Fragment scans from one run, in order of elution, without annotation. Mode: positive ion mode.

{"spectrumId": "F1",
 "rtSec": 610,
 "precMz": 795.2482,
 "peak_list": [[117.0970,999],[175.1376,620],[447.2917,596],[438.2910,572],[518.3459,544],[431.2796,542],[496.3322,524],[489.3224,511],[737.4997,504],[467.3111,498],[409.2697,474],[665.4446,442],[157.1263,434],[460.3030,431],[99.0861,430],[679.4606,411],[233.1790,403],[525.3567,400],[433.2806,395],[723.4874,392],[607.4002,382],[781.5298,374]]}

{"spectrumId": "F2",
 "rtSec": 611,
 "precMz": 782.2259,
 "peak_list": [[117.0966,999],[447.2967,903],[467.3100,869],[438.2915,841],[409.2698,791],[525.3543,783],[496.3319,771],[621.4200,715],[563.3786,704],[679.4606,624],[505.3353,617],[737.5040,616],[175.1373,609],[554.3732,589],[389.2544,544],[583.3938,501],[186.1284,497],[525.8579,416],[496.8355,403],[115.0810,383],[157.1257,379],[380.2462,379]]}

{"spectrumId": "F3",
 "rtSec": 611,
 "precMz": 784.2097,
 "peak_list": [[784.2102,999],[467.3121,232],[438.2908,219],[496.3311,197],[525.3532,197],[447.2962,147],[409.2704,147],[467.8137,143],[554.3735,142],[737.5012,127],[679.4608,127],[505.3361,124],[117.0962,123],[389.2562,118],[583.3961,116],[621.4180,116],[380.2487,113],[496.8358,111],[175.1374,110],[563.3798,105],[525.8548,95],[438.7928,91]]}

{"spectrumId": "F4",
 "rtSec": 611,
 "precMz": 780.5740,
 "peak_list": [[467.3131,999],[496.3328,907],[438.2906,896],[447.2955,801],[409.2716,771],[737.5024,756],[117.0961,733],[525.3544,688],[679.4622,636],[554.3741,631],[380.2501,610],[496.8349,601],[175.1376,591],[505.3340,587],[563.3776,564],[389.2528,555],[438.7940,553],[525.8561,541],[621.4225,526],[467.8130,487],[583.3940,477],[186.1289,441]]}

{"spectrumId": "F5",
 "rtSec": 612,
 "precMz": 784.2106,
 "peak_list": [[784.2103,999],[467.3121,267],[438.2916,254],[496.3322,238],[409.2704,195],[525.3549,182],[679.4603,165],[737.5041,164],[117.0962,154],[554.3757,146],[447.2947,146],[389.2548,136],[380.2489,135],[505.3365,124],[583.3952,124],[525.8533,121],[621.4184,118],[496.8344,118],[467.8127,116],[563.3782,113],[175.1378,111],[438.7911,100]]}

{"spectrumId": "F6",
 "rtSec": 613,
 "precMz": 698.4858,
 "peak_list": [[117.0965,999],[87.0503,550],[133.0902,517],[621.4106,487],[157.1276,466],[496.3368,447],[175.1390,424],[460.3034,390],[525.3470,384],[177.1180,370],[505.3376,353],[482.3182,348],[409.2696,346],[548.3671,335],[389.2549,320],[468.3042,320],[233.1779,311],[533.8547,311],[447.2909,300],[554.8746,293],[424.2702,292],[446.2911,292]]}

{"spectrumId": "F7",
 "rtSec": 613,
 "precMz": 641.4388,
 "peak_list": [[641.4346,999],[388.2468,112],[496.3300,110],[467.3066,104],[447.2946,102],[409.2699,92],[562.3673,87],[487.3199,87],[133.0915,86],[504.3224,83],[554.8808,81],[417.2684,80],[533.3528,80],[621.4250,78],[638.7767,78],[583.3999,76],[117.0962,76],[505.3316,74],[637.4043,74],[380.2510,70],[438.2890,67],[390.8560,66]]}

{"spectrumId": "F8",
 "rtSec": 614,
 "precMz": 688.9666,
 "peak_list": [[688.9673,999],[117.0965,268],[467.3161,163],[175.1379,138],[447.3004,130],[685.4680,125],[475.3065,124],[687.4570,123],[438.2915,119],[525.3439,118],[115.0806,112],[380.2535,112],[591.3936,104],[446.2890,99],[388.2441,96],[686.4509,88],[409.2627,87],[89.0665,87],[496.3338,85],[562.3757,84],[99.0854,83],[621.4158,82]]}

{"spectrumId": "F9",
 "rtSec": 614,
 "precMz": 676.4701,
 "peak_list": [[674.2075,999],[674.4540,677],[117.0951,470],[673.9576,461],[467.3088,435],[673.4630,389],[446.2890,353],[674.7090,306],[554.3762,296],[409.2701,254],[525.3588,252],[621.4231,244],[175.1352,215],[438.2891,214],[673.1328,209],[496.3270,193],[497.3408,190],[525.8644,184],[467.8045,180],[533.8550,180],[555.3622,178],[504.3301,173]]}

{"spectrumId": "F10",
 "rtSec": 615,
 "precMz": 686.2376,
 "peak_list": [[117.0960,999],[447.2961,567],[431.2844,563],[233.1810,547],[133.0913,500],[175.1386,475],[554.3822,459],[496.3237,430],[483.3102,426],[540.3558,422],[562.3680,420],[547.3691,416],[87.0511,389],[381.2357,381],[505.3312,379],[497.3235,377],[389.2561,373],[621.4178,366],[453.2982,354],[468.3106,348],[373.2422,346],[424.2726,344]]}

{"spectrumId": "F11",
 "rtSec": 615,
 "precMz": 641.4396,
 "peak_list": [[641.4365,999],[496.3332,120],[467.3118,111],[446.2925,100],[438.2922,98],[438.7950,86],[117.0968,86],[525.3565,85],[554.3745,83],[87.0504,77],[533.3594,75],[489.3274,73],[504.3286,70],[233.1780,68],[562.3750,66],[388.2462,66],[409.2717,65],[389.2629,61],[554.8799,61],[505.3394,60],[467.8161,57],[475.3102,55]]}

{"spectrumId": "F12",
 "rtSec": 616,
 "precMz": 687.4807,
 "peak_list": [[117.0963,999],[460.2993,899],[496.3347,818],[518.3429,802],[99.0860,716],[653.4150,667],[175.1399,645],[409.2735,635],[133.0897,605],[685.2133,591],[505.3338,578],[512.3392,575],[115.0792,561],[186.1277,556],[684.9637,554],[525.3519,548],[504.3312,508],[447.2905,500],[233.1809,497],[108.0906,489],[526.3519,489],[396.2493,483]]}

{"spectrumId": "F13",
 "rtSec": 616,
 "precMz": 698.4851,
 "peak_list": [[117.0968,999],[438.2921,620],[467.3135,597],[175.1382,580],[389.2519,478],[115.0807,449],[679.4538,418],[233.1789,388],[505.3300,386],[226.9531,377],[554.3759,362],[467.8070,350],[649.4324,346],[87.0514,328],[612.4092,321],[133.0905,315],[349.1920,314],[409.2665,314],[496.3353,308],[525.8500,296],[438.7924,294],[695.4725,292]]}

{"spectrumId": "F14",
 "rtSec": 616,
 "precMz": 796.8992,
 "peak_list": [[175.1378,999],[117.0959,780],[460.3044,700],[467.3128,664],[431.2830,588],[621.4199,587],[496.3331,570],[505.3356,561],[447.2970,555],[233.1785,553],[438.2907,492],[433.2784,478],[409.2744,450],[737.4984,443],[665.4488,436],[99.0866,412],[389.2525,407],[679.4608,389],[518.3483,382],[157.1248,375],[431.7872,373],[402.2605,371]]}

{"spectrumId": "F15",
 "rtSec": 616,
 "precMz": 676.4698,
 "peak_list": [[674.2103,999],[674.4604,787],[175.1379,645],[673.4622,640],[117.0962,537],[496.3330,533],[467.3167,514],[673.9580,490],[525.3514,469],[409.2675,438],[505.3335,425],[438.2879,415],[526.3459,386],[583.3998,380],[453.2994,368],[563.3801,364],[554.8756,346],[233.1798,328],[467.8193,328],[674.7120,312],[389.2513,308],[612.9193,297]]}

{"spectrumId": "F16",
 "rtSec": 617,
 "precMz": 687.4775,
 "peak_list": [[117.0962,999],[467.3089,599],[628.4154,586],[157.1262,552],[115.0808,522],[583.3994,520],[447.2937,505],[679.4639,494],[496.3236,477],[439.2781,445],[554.3801,434],[380.2448,422],[518.3457,413],[417.2697,405],[133.0908,400],[525.3545,396],[99.0852,394],[685.2120,394],[467.8157,379],[438.2903,377],[622.4236,371],[496.8350,366]]}

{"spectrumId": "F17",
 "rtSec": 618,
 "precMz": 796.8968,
 "peak_list": [[175.1378,999],[117.0963,602],[525.3519,485],[737.5049,478],[99.0864,471],[489.3245,451],[723.4907,438],[233.1781,412],[460.3069,408],[563.3753,386],[447.2953,377],[438.2926,370],[389.2523,366],[431.2837,355],[467.3079,352],[157.1291,351],[496.3338,344],[186.1299,344],[547.3683,343],[409.2688,341],[460.8096,306],[115.0798,300]]}

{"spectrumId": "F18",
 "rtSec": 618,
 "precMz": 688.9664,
 "peak_list": [[688.9663,999],[409.2742,145],[175.1383,138],[117.0950,131],[99.0860,111],[468.3026,111],[687.4634,108],[562.3763,106],[133.0915,97],[518.3470,95],[438.7941,93],[525.3578,89],[351.2323,88],[438.2911,83],[598.4011,80],[505.3273,77],[380.2438,77],[463.2936,77],[612.4100,77],[583.8994,76],[555.3690,75],[541.3495,73]]}

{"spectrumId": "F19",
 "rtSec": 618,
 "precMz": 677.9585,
 "peak_list": [[677.9626,999],[489.3213,210],[467.3133,203],[496.3336,187],[563.3763,168],[117.0965,165],[461.2924,164],[674.4535,157],[675.4462,152],[157.1271,144],[612.9160,140],[505.3311,139],[554.3738,138],[675.9540,134],[175.1383,132],[554.8756,128],[447.2937,127],[409.2704,114],[431.2790,112],[417.2717,110],[438.2939,109],[583.4036,109]]}

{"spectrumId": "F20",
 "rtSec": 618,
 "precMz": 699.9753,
 "peak_list": [[699.9734,999],[698.4490,437],[117.0958,218],[554.3713,200],[563.3708,176],[175.1372,173],[226.9543,165],[621.4103,130],[133.0914,126],[157.1268,126],[447.2916,111],[592.3836,110],[446.2889,108],[467.3112,108],[467.8096,108],[679.4539,107],[389.2502,106],[438.2883,105],[87.0498,104],[431.2815,103],[583.8949,101],[496.8309,97]]}

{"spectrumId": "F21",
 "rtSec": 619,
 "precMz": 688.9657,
 "peak_list": [[688.9654,999],[467.3123,150],[117.0968,133],[525.3520,133],[175.1366,121],[554.3640,111],[583.3929,100],[133.0908,98],[454.2836,94],[475.3007,91],[518.3479,90],[453.2985,89],[541.3401,85],[380.2457,82],[563.3773,81],[157.1256,78],[438.2915,77],[460.3041,76],[496.3315,75],[255.1607,74],[447.2965,74],[186.1279,73]]}

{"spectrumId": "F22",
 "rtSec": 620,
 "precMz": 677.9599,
 "peak_list": [[677.9584,999],[117.0953,144],[525.3561,133],[467.3144,127],[395.2523,119],[554.3713,105],[496.3238,103],[490.3111,102],[675.4474,99],[467.8125,95],[525.8527,94],[447.2960,93],[409.2711,91],[612.4119,89],[621.4207,87],[504.3327,86],[584.3853,80],[583.8881,76],[675.9534,74],[438.2897,73],[598.3947,73],[496.8354,72]]}

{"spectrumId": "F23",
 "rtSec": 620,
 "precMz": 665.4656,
 "peak_list": [[663.1981,999],[662.9497,860],[663.4494,827],[663.6984,320],[175.1383,204],[663.9512,192],[226.9540,184],[438.2932,170],[117.0968,159],[662.4385,150],[662.7084,145],[540.3613,145],[87.0501,133],[431.2875,110],[467.3082,110],[468.3020,107],[410.2619,104],[584.3822,100],[157.1283,99],[649.4425,98],[438.7941,97],[158.9691,94]]}

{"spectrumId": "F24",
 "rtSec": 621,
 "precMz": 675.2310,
 "peak_list": [[117.0962,999],[467.3107,876],[496.3322,789],[175.1365,760],[87.0508,574],[409.2654,558],[496.8343,550],[673.1219,544],[554.3715,542],[447.2921,537],[431.2808,529],[115.0811,523],[99.0859,505],[108.0921,492],[438.2940,484],[424.2750,480],[453.3002,478],[583.4011,462],[612.4162,462],[438.7939,443],[410.2587,421],[651.4323,415]]}

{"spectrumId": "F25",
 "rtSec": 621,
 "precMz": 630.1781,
 "peak_list": [[630.1797,999],[628.4174,146],[628.0999,113],[158.9689,109],[226.9536,105],[554.3774,99],[438.2947,78],[626.9103,75],[511.3344,73],[511.8348,73],[371.2481,70],[525.3560,66],[438.7967,64],[505.3368,64],[569.3808,62],[627.4174,61],[424.2781,59],[496.8302,58],[380.7571,57],[563.3791,57],[495.3322,56],[389.2544,53]]}

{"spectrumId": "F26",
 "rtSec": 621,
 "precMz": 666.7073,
 "peak_list": [[666.7048,999],[663.4514,497],[663.2036,341],[663.7015,213],[117.0969,175],[226.9538,152],[663.9532,146],[87.0501,105],[584.3956,104],[133.0902,97],[489.3236,95],[554.3799,89],[438.2870,87],[652.1928,87],[525.3495,79],[591.3819,73],[662.9432,73],[664.1926,72],[555.3781,71],[468.2973,69],[621.4240,65],[467.3144,63]]}

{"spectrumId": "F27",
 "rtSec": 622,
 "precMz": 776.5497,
 "peak_list": [[117.0961,999],[447.2950,798],[467.3129,741],[737.5034,702],[175.1384,696],[409.2678,629],[438.2903,622],[505.3364,582],[389.2539,560],[621.4217,519],[563.3768,513],[496.3323,503],[525.3533,501],[679.4588,486],[233.1786,485],[554.3766,443],[115.0810,442],[157.1271,409],[186.1300,398],[157.1091,389],[380.2480,374],[438.7930,314]]}

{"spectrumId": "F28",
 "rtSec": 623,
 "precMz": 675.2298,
 "peak_list": [[467.3152,999],[438.2910,818],[612.4164,608],[583.8983,594],[667.4249,518],[673.7065,518],[389.2511,498],[511.3345,481],[446.2889,470],[525.3552,470],[87.0520,442],[395.2516,432],[435.2566,413],[673.4623,409],[497.3364,402],[175.1369,398],[313.2024,398],[607.4066,391],[89.0656,384],[447.2956,378],[577.3752,375],[409.2709,373]]}

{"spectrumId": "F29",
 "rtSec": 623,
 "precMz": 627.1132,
 "peak_list": [[226.9557,999],[175.1360,659],[389.2549,581],[117.0963,571],[409.2727,466],[233.1783,391],[467.3087,386],[525.3574,375],[496.3287,356],[158.9668,351],[313.1997,335],[216.9244,332],[322.8707,327],[554.3748,324],[505.3429,319],[621.4183,300],[380.2462,295],[569.3766,289],[511.3584,287]]}

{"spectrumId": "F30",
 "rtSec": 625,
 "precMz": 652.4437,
 "peak_list": [[652.4435,999],[525.3589,170],[447.2978,165],[526.3424,155],[628.7612,139],[649.4135,126],[554.3763,122],[583.3983,118],[438.2891,106],[496.3332,106],[467.3109,104],[468.2983,104],[380.2508,103],[621.4166,101],[117.0968,96],[439.2784,94],[467.8165,85],[410.2715,83],[629.1023,83],[438.7901,82],[584.3782,77],[629.4314,77]]}

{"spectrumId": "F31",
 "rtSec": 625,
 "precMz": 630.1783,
 "peak_list": [[630.1814,999],[117.0969,229],[628.4272,218],[628.0925,202],[226.9556,161],[438.2906,124],[389.2573,124],[175.1378,108],[496.3256,99],[447.2959,98],[313.2037,90],[563.3816,79],[467.3127,68],[158.9686,67],[448.3014,66],[233.1762,64],[612.4194,62],[291.2127,56],[322.8710,55],[429.2806,52]]}

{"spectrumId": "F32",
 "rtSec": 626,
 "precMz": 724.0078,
 "peak_list": [[721.4882,999],[721.7350,683],[721.9832,593],[722.2467,468],[117.0939,407],[447.2943,392],[175.1364,391],[722.4788,324],[721.8275,319],[87.0504,270],[710.7282,252],[555.3676,242],[621.4086,241],[526.3480,239],[612.4154,211],[460.3004,206],[721.2411,206],[521.3349,205],[233.1790,200],[547.3647,197],[649.4285,192],[637.4261,189]]}

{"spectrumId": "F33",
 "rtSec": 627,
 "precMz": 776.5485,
 "peak_list": [[117.0960,999],[175.1376,858],[467.3137,755],[679.4639,730],[447.2955,727],[737.5059,725],[563.3774,688],[409.2695,651],[233.1789,624],[438.2903,608],[505.3334,565],[389.2547,562],[621.4214,555],[525.3569,501],[115.0811,466],[380.2477,461],[157.1263,438],[496.3318,433],[467.8145,403],[525.8573,342],[554.3756,339],[438.7939,331]]}

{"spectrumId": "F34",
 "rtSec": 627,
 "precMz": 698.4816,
 "peak_list": [[117.0958,999],[447.2849,787],[175.1373,761],[409.2705,746],[525.3529,706],[554.3736,701],[677.9583,652],[505.3281,619],[438.2916,606],[621.4106,580],[467.3109,574],[291.2234,559],[679.4633,559],[407.2321,551],[678.4553,536],[695.4634,489],[678.2101,476],[226.9553,461],[563.3713,453],[389.2523,442],[650.9286,437],[563.8591,427]]}

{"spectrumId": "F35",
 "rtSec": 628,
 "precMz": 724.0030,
 "peak_list": [[721.7411,999],[721.4830,916],[117.0974,913],[722.2427,695],[721.9854,669],[226.9534,624],[87.0499,617],[175.1387,580],[722.4816,525],[133.0926,466],[709.7454,463],[233.1797,432],[709.9898,411],[710.4835,409],[720.9881,398],[679.4594,395],[721.8152,388],[721.8611,359],[409.7713,349],[177.1208,346],[424.2793,346],[688.7220,346]]}

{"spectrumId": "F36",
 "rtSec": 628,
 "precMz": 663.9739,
 "peak_list": [[438.2899,999],[525.3497,995],[226.9552,991],[467.3087,983],[583.3995,865],[389.2527,835],[158.9685,770],[511.3392,763],[447.2952,724],[621.4239,717],[117.0973,709],[662.4482,709],[496.3306,679],[612.4156,660],[395.2552,652],[99.0856,641],[661.4485,641],[186.1274,629],[175.1390,606],[439.2768,580],[453.2939,580],[352.2226,576]]}

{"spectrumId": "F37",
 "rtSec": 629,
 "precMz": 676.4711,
 "peak_list": [[409.2677,999],[447.2937,957],[467.3076,941],[525.3560,886],[554.3723,852],[117.0978,848],[431.2777,799],[438.2910,765],[175.1379,703],[577.3802,669],[519.3367,641],[99.0877,622],[389.2508,599],[467.8153,594],[461.3014,588],[409.7732,577],[496.3388,573],[583.3963,569],[548.3558,547],[377.2153,539],[157.1277,511],[493.3021,505]]}

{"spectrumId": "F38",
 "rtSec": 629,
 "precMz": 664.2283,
 "peak_list": [[554.3739,999],[525.3541,814],[467.3102,766],[226.9549,687],[117.0953,631],[439.2881,615],[438.2915,600],[409.2733,586],[87.0494,578],[157.1296,575],[525.8455,544],[496.8325,541],[517.3466,530],[555.3702,513],[389.2537,500],[662.4449,491],[381.2392,488],[563.3779,488],[583.3937,483],[175.1384,463],[449.2787,452],[511.3336,440]]}

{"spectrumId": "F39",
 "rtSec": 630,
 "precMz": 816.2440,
 "peak_list": [[117.0965,999],[814.5405,597],[157.1291,538],[233.1805,507],[679.4583,400],[175.1366,395],[496.3352,370],[737.5035,356],[525.3585,341],[505.3412,327],[518.3467,326],[99.0863,317],[460.3064,317],[554.3741,303],[795.5441,299],[402.2648,298],[467.3110,288],[409.2693,277],[87.0496,272],[447.2941,270],[798.2163,264],[431.2834,263]]}

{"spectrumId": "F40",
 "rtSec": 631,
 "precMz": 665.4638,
 "peak_list": [[663.2084,999],[117.0972,800],[662.9494,760],[663.4505,716],[175.1394,711],[226.9546,679],[496.3318,604],[409.2679,601],[526.3430,584],[438.2869,567],[613.9124,522],[613.4135,519],[468.3040,500],[525.3478,497],[554.3762,495],[663.6954,472],[554.8778,462],[467.3135,457],[410.2591,450],[662.4475,437],[389.2482,425],[505.3370,425]]}

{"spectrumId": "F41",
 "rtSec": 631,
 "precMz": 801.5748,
 "peak_list": [[798.5541,999],[798.8842,779],[798.2158,733],[467.3127,443],[783.8777,367],[117.0967,365],[783.5418,354],[175.1374,311],[799.2198,303],[679.4565,280],[496.3324,275],[525.3507,268],[380.2489,250],[795.5444,249],[554.3783,247],[737.5105,229],[157.1278,227],[447.2942,226],[496.8339,222],[438.2935,219],[409.2718,209],[186.1290,206]]}

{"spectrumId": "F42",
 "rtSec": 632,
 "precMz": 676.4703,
 "peak_list": [[467.3109,999],[157.1273,848],[554.3756,739],[525.3502,682],[438.2889,645],[583.3941,640],[380.2502,612],[496.3324,602],[117.0966,588],[186.1276,570],[641.4419,569],[409.2637,560],[175.1373,556],[496.8359,541],[621.4231,535],[389.2547,517],[606.3960,517],[489.3240,513],[548.3662,512],[447.2979,499],[115.0799,450],[667.4220,434]]}

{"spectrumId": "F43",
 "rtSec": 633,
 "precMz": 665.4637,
 "peak_list": [[663.4558,999],[117.0962,845],[226.9550,838],[497.3245,765],[467.3135,753],[663.1191,687],[662.7087,684],[663.1975,684],[662.9548,675],[496.3318,661],[99.0859,597],[662.7860,562],[409.7755,551],[439.2803,538],[584.3850,510],[526.3415,494],[410.2567,491],[175.1391,485],[496.8445,471],[540.3542,462],[583.8916,452],[583.3916,441]]}

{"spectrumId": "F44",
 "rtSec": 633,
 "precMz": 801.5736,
 "peak_list": [[798.5534,999],[798.8879,742],[798.2184,687],[783.8787,588],[175.1374,559],[117.0965,542],[467.3111,536],[783.5408,527],[525.3559,452],[438.2915,425],[799.2219,409],[505.3394,396],[679.4647,389],[496.3317,374],[554.3753,370],[612.4197,360],[409.2719,353],[389.2533,345],[737.5071,344],[447.2932,321],[583.3977,304],[563.3829,289]]}

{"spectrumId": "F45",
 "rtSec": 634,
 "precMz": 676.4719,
 "peak_list": [[438.2890,999],[117.0966,923],[467.3105,875],[409.2699,799],[554.3777,790],[583.3933,770],[525.3577,741],[447.2944,662],[496.3382,657],[461.2954,629],[554.8773,590],[438.7962,574],[175.1390,559],[612.4190,550],[403.2504,539],[519.3350,534],[496.8323,530],[380.2498,526],[606.4019,510],[583.8965,505],[548.3551,492],[133.0917,487]]}

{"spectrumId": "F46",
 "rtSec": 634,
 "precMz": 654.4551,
 "peak_list": [[652.1890,999],[651.9439,946],[652.4457,761],[652.6951,420],[651.7000,388],[117.0956,324],[651.4465,294],[226.9559,274],[402.2639,262],[467.3075,259],[554.3771,259],[438.2972,245],[409.2693,236],[447.2958,218],[175.1381,216],[417.2748,212],[438.7967,195],[496.8450,186],[583.3907,184],[652.9431,184],[475.3032,180],[562.3763,178]]}

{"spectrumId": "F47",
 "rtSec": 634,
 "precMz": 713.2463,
 "peak_list": [[710.9802,999],[710.7335,797],[709.9894,759],[710.4845,579],[710.2330,567],[709.7384,503],[175.1375,429],[711.2274,399],[711.4861,378],[679.4552,330],[115.0810,325],[709.4865,307],[677.4528,296],[157.1270,261],[117.0975,249],[699.9701,243],[388.2433,239],[99.0840,228],[389.2520,227],[511.3346,227],[461.2989,224],[555.3699,222]]}

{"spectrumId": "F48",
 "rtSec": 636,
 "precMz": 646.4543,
 "peak_list": [[644.6899,999],[117.0963,976],[644.9419,786],[644.4367,752],[175.1389,723],[389.2566,493],[233.1799,361],[447.2951,320],[186.1249,295],[409.2773,286],[157.1251,278],[563.3788,278],[313.2017,274],[467.3174,268],[496.3327,238],[453.2919,222],[553.8729,219],[525.3411,213],[400.2675,207],[505.3418,205],[99.0845,199],[554.3790,192]]}

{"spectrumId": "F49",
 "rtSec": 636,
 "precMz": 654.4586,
 "peak_list": [[652.1965,999],[651.9467,898],[652.6899,630],[652.4503,432],[591.3932,378],[651.4328,351],[496.3256,313],[651.6960,309],[554.3763,290],[467.3122,289],[417.2675,274],[518.3413,264],[496.8286,253],[409.2668,229],[226.9529,224],[438.2926,212],[554.8755,211],[388.2422,202],[447.2942,198],[563.3821,183],[533.3418,170],[525.8661,168]]}

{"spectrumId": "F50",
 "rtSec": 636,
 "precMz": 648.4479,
 "peak_list": [[648.4434,999],[175.1365,136],[117.0964,130],[233.1772,102],[644.9374,99],[646.4288,95],[389.2514,67],[313.2028,55],[645.1899,53],[447.2964,51],[646.9311,47],[467.3109,43],[645.4305,42],[611.3943,39],[90.9829,38],[409.2661,37],[612.4124,36],[216.9288,32],[525.3524,32],[218.9255,29],[603.3865,29]]}

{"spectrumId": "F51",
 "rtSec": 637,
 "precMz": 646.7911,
 "peak_list": [[644.6918,999],[644.9415,636],[644.4349,628],[117.0975,404],[175.1373,398],[645.1813,321],[447.3018,270],[621.4226,269],[186.1282,259],[563.3723,197],[389.2557,192],[438.2877,189],[233.1752,168],[380.2462,164],[438.7953,159],[380.7501,149],[611.9099,141],[81.0374,140],[429.2938,133]]}

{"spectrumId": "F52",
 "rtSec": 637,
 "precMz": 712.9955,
 "peak_list": [[710.4764,999],[710.9761,883],[710.7285,854],[709.4824,769],[711.4810,735],[710.2320,722],[709.7373,702],[117.0957,691],[709.9869,648],[175.1392,491],[157.1269,404],[475.3064,334],[482.3160,328],[505.3282,321],[461.2867,296],[554.8755,282],[496.3311,278],[490.3115,275],[497.3214,275],[592.3860,242],[613.4214,237],[699.4659,235]]}

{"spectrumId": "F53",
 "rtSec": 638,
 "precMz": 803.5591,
 "peak_list": [[803.5559,999],[409.2713,227],[525.3524,216],[438.2902,215],[496.3316,187],[467.3120,183],[554.3752,150],[783.5431,149],[795.5418,149],[525.8521,140],[175.1387,139],[467.8138,138],[583.3935,137],[783.8749,133],[563.3772,131],[389.2522,129],[737.4971,125],[679.4637,122],[380.2533,119],[117.0953,112],[186.1309,111],[612.4194,111]]}

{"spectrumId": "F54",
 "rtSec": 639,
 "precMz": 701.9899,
 "peak_list": [[699.7272,999],[699.4708,704],[699.9717,567],[700.2226,416],[698.9592,409],[226.9573,312],[698.4563,273],[700.4741,260],[233.1787,175],[525.8578,163],[409.2740,151],[496.3359,141],[679.4550,135],[446.2931,124],[482.3167,120],[117.0970,118],[157.1284,114],[688.9642,112],[688.4562,110],[87.0494,109],[99.0859,109],[438.2940,107]]}

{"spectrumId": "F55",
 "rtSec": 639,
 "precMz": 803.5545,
 "peak_list": [[803.5610,999],[409.2705,226],[496.3360,188],[525.3534,187],[467.3102,175],[447.2963,169],[438.2917,166],[783.8767,166],[525.8569,154],[554.3749,142],[496.8328,140],[117.0955,131],[784.2067,118],[795.5480,118],[737.5001,115],[563.3777,113],[186.1292,109],[783.5496,109],[233.1801,108],[438.7937,107],[175.1378,103],[467.8126,101]]}

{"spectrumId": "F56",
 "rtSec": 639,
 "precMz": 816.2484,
 "peak_list": [[117.0975,999],[157.1268,965],[496.3287,716],[460.3067,642],[431.2802,626],[737.5074,622],[525.3538,620],[795.5501,586],[175.1379,576],[525.8579,534],[467.3133,523],[438.2937,518],[402.2685,514],[186.1313,493],[814.5318,490],[665.4395,443],[447.2938,431],[781.5300,427],[460.8053,425],[547.3628,425],[389.2548,421],[233.1802,415]]}

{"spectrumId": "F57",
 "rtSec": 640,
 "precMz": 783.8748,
 "peak_list": [[783.8779,999],[438.2930,165],[467.3119,161],[409.2706,146],[496.3322,139],[117.0961,117],[737.5073,116],[525.3547,105],[447.2964,99],[186.1285,98],[380.2503,94],[554.3754,91],[467.8139,86],[438.7938,85],[583.3959,84],[175.1378,80],[563.3746,78],[505.3359,77],[525.8577,75],[389.2527,70],[679.4631,68],[621.4191,68]]}

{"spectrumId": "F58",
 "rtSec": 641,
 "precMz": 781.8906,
 "peak_list": [[438.2936,999],[467.3141,908],[175.1366,857],[737.5062,831],[447.2969,814],[409.2687,811],[380.2510,733],[496.3348,711],[117.0952,680],[621.4161,673],[505.3376,665],[467.8150,654],[525.3538,635],[554.8817,619],[679.4591,612],[438.7897,600],[389.2540,564],[563.3741,556],[496.8324,532],[233.1802,512],[313.2021,474],[583.3906,474]]}

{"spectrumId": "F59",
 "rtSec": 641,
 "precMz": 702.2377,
 "peak_list": [[699.9734,999],[699.4733,932],[699.7249,539],[226.9564,499],[700.2197,343],[700.4747,342],[698.9638,332],[688.9688,264],[698.4517,224],[117.0971,211],[496.3410,208],[233.1794,183],[699.2287,176],[175.1373,170],[380.2483,156],[467.3120,152],[688.7357,149],[679.4526,146],[99.0851,143],[438.2908,136],[446.2962,136],[439.2850,130]]}

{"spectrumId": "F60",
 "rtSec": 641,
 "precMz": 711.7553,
 "peak_list": [[709.9890,999],[709.4856,898],[709.7380,859],[117.0956,557],[710.2343,403],[496.3323,381],[679.4716,358],[525.3510,338],[438.7948,323],[175.1377,297],[157.1250,291],[467.3042,251],[504.3289,250],[695.4650,250],[438.2961,246],[554.3735,237],[554.8730,233],[447.2926,225],[380.2510,224],[547.3580,216],[505.3275,211],[233.1781,207]]}

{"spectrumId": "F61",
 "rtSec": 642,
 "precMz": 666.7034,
 "peak_list": [[666.7039,999],[117.0965,81],[467.3127,72],[409.2713,71],[226.9548,69],[439.2830,69],[526.3482,62],[663.4523,61],[496.3343,58],[389.2550,57],[447.2965,55],[467.8098,55],[554.8719,55],[525.3505,54],[554.3699,53],[623.4075,53],[438.2914,51],[87.0500,49],[410.2570,48],[555.3670,46],[175.1361,46],[380.2494,46]]}

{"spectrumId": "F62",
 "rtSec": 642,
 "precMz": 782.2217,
 "peak_list": [[438.2930,999],[737.5089,948],[117.0960,906],[496.3345,905],[621.4201,804],[409.2665,762],[525.3528,754],[447.2963,670],[467.3148,660],[563.3747,643],[233.1778,639],[157.1281,604],[679.4619,579],[505.3395,576],[389.2522,563],[380.2464,512],[467.8119,472],[496.8307,466],[525.8557,465],[371.2475,453],[554.3754,438],[186.1270,433]]}

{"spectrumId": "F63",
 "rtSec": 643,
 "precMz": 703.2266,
 "peak_list": [[703.2272,999],[699.7237,439],[699.9794,323],[226.9550,276],[700.7888,207],[700.4792,187],[700.2178,179],[117.0981,160],[87.0508,153],[175.1374,140],[438.2894,138],[467.3128,136],[688.7125,130],[157.1284,125],[158.9695,117],[526.3452,115],[699.4778,108],[133.0909,104],[108.0932,100],[512.3359,95],[701.1155,93],[512.8328,87]]}

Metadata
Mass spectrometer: impact
Sample: run type: pooled QC; method: LC-MS C18 positive ESI, maXis Impact
